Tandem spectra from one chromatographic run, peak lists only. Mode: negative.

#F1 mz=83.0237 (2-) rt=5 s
(54.1616 6);(61.1207 5);(61.3817 4);(61.9926 4);(62.9974 4);(63.0009 4);(64.5412 4);(64.9671 4);(67.1817 4);(69.9032 6);(78.3684 4);(83.0238 100);(84.5458 7);(88.4712 5);(91.1183 4);(91.2515 5);(91.7180 5)

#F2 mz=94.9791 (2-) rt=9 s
(76.9687 88);(94.9792 100)

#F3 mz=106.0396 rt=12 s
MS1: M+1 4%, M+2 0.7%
(60.9884 3);(64.0180 20);(65.0132 22);(79.0798 3);(89.0795 3);(101.0658 3);(106.0397 100)

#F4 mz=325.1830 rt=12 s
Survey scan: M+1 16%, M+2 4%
(54.9360 2);(63.0013 4);(69.8785 3);(69.9032 4);(74.9203 3);(85.9673 3);(87.9727 3);(119.0488 6);(183.0110 32);(211.8404 21);(213.0088 3);(244.8714 3);(325.1836 100)

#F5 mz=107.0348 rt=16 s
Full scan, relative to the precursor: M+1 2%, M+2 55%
(65.0132 100);(66.0085 16);(69.9041 3);(88.8893 2);(107.0351 61)

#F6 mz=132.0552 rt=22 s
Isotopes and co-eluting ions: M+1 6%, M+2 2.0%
(50.0025 13);(60.9887 18);(65.0132 29);(67.0290 80);(69.9040 22);(78.0336 14);(81.0445 30);(91.0289 86);(105.0446 41);(132.0557 100)

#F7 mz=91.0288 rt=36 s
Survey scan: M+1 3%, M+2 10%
(50.0023 38);(51.2209 6);(55.8350 8);(60.2097 6);(62.1168 12);(69.9035 9);(78.3674 11);(81.7526 7);(84.5472 13);(88.4727 13);(91.0288 100)

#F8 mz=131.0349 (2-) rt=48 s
(50.1176 5);(51.6245 7);(59.0723 6);(61.7819 6);(62.1182 11);(62.1848 6);(64.8255 7);(65.0132 29);(69.8768 7);(69.9027 9);(78.3657 9);(78.3702 10);(84.5511 9);(88.4703 11);(89.0132 53);(90.0086 8);(91.1162 6);(100.6623 10);(115.5500 8);(131.0349 100);(134.0154 9)

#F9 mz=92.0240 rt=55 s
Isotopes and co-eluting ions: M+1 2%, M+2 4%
(50.0024 12);(50.0331 8);(51.0510 7);(63.0681 8);(65.0132 100);(68.8989 7);(85.0994 8);(89.0049 8);(92.0241 64)

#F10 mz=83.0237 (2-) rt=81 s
(56.6045 3);(60.7286 4);(61.1213 4);(61.3826 5);(62.1195 6);(62.3184 4);(62.7390 3);(63.6928 3);(63.8978 3);(69.9051 4);(72.2985 3);(78.3689 4);(78.4038 3);(83.0238 100);(84.5498 5);(88.4739 4);(95.5135 3);(96.2206 3);(97.5545 3)

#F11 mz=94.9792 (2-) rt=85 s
(68.0128 2);(76.9687 90);(94.9793 100)

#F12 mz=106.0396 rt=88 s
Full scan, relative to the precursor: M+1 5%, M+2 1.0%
(64.0180 25);(65.0132 27);(69.9035 1);(106.0398 100)

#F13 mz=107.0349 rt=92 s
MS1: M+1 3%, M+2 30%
(65.0132 100);(66.0084 13);(107.0351 76)

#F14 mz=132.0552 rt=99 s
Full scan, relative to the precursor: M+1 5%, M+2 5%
(54.9363 19);(55.9563 16);(60.9874 16);(64.0180 18);(65.0134 35);(67.0288 87);(69.9032 18);(81.0444 39);(91.0289 100);(105.0445 30);(132.0552 98)

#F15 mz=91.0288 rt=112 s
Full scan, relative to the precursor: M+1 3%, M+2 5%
(50.0024 31);(60.0721 6);(69.9020 8);(88.8913 6);(91.0289 100)

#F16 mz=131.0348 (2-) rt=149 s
(53.8051 6);(54.6061 6);(60.4681 12);(61.2514 10);(61.5138 6);(61.7827 7);(62.1233 8);(63.1375 7);(63.5542 7);(64.8260 11);(65.0132 26);(65.9883 6);(66.0256 6);(69.9045 12);(78.3719 12);(83.1994 6);(84.5552 11);(87.0768 8);(88.4704 10);(89.0132 47);(115.5566 9);(131.0349 100)

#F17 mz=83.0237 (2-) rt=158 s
(50.7209 3);(53.4288 3);(58.5263 3);(60.5582 3);(61.1202 4);(62.3173 3);(66.5827 3);(67.1845 3);(69.9036 4);(75.7928 3);(78.3682 5);(83.0238 100);(84.5519 3);(94.0844 3)

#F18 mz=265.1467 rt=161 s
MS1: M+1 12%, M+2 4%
(79.9560 7);(95.9510 2);(96.9587 53);(265.1468 100)

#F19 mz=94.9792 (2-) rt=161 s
(76.9687 93);(78.3710 2);(94.9792 100);(100.6619 2)

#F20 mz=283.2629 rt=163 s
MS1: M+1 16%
(212.5756 1);(283.2634 100)

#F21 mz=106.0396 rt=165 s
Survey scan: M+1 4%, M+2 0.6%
(52.0232 1);(52.0363 1);(60.9890 1);(64.0179 19);(65.0132 24);(69.8799 1);(69.9065 2);(106.0396 100)

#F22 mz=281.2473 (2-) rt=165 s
(61.9159 1);(62.0025 1);(62.5893 1);(63.6204 1);(66.5804 1);(67.1825 1);(71.6295 1);(78.3715 2);(84.5571 1);(88.4735 2);(100.6616 1);(108.1180 1);(131.8185 1);(195.5479 1);(212.5961 4);(273.5997 1);(281.2475 100);(291.0747 1)

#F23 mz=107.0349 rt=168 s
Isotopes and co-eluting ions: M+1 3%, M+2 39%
(60.9887 4);(64.0055 2);(65.0132 100);(66.0083 10);(66.0163 3);(69.9051 3);(107.0349 72)

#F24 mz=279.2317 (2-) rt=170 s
(60.7279 2);(61.2845 1);(62.1242 1);(63.4149 1);(63.6940 1);(64.2548 1);(64.5396 1);(69.8788 1);(73.6870 1);(78.3689 2);(79.9559 2);(84.5544 2);(88.4728 2);(96.9587 7);(100.6638 1);(110.8516 1);(134.0136 1);(157.2823 1);(183.8207 1);(207.5634 1);(212.5812 3);(212.6066 5);(261.5810 1);(279.2319 100)

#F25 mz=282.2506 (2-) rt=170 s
(56.6223 1);(60.9889 2);(61.9152 2);(62.0012 2);(62.1213 3);(62.1830 2);(62.4538 2);(63.4132 1);(63.8337 2);(64.6651 1);(64.6827 2);(64.8008 1);(65.9919 1);(67.6387 2);(78.3701 2);(78.3746 1);(80.0829 1);(82.0676 1);(83.8205 2);(88.4748 2);(88.9938 1);(93.3894 2);(96.9587 2);(107.2987 1);(129.1431 2);(134.0203 2);(212.2216 10);(282.2509 100)

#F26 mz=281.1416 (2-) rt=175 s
(51.0282 1);(61.2515 1);(61.6479 2);(62.1218 2);(69.9061 1);(78.3402 1);(78.3707 2);(79.9561 5);(84.5548 1);(88.4762 2);(96.9587 43);(100.6631 1);(115.5610 2);(133.8793 1);(187.1853 1);(216.5470 4);(254.2500 1);(281.1422 100)

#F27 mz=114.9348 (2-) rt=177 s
(53.5821 2);(58.5769 3);(60.0822 3);(62.0034 3);(62.1228 3);(69.9032 4);(78.3709 4);(80.9399 3);(84.5536 4);(84.8829 3);(88.4710 4);(94.8333 3);(100.6630 3);(114.9349 100);(134.0165 3)

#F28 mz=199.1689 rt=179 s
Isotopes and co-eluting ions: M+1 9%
(62.1234 1);(62.1836 1);(62.8635 1);(63.2756 1);(78.3700 1);(83.8221 1);(84.5582 1);(86.1883 1);(88.4710 2);(151.1579 1);(199.1691 100)

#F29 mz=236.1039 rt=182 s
(57.9743 2);(63.9611 100);(79.9560 13);(116.0526 31);(148.0519 9);(172.1331 2);(176.0827 2);(177.0910 10);(188.1101 28);(192.1145 8);(218.0943 3);(236.1045 72)

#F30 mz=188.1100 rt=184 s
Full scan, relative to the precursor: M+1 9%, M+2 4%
(60.9741 2);(100.0756 1);(124.1117 1);(126.1274 6);(160.1151 7);(170.1172 5);(188.1102 100)

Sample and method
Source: Mus musculus
MS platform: Thermo Q Exactive Orbitrap
Preparation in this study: Retinas extracted in 80% methanol with isotope-labelled amino acid standards, bead homogenized, dried, reconstituted in water. Z-HILIC/pHILIC column, pH 9 gradient, Q Exactive Orbitrap with polarity switching.
Run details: material: retina; strain: C57BL/6J; time: postnatal day 17; health: oxygen-induced retinopathy; treatment: vehicle (PBS)
Title: Exogenous L-serine supply protects against retinopathy of prematurity in a murine model
Repository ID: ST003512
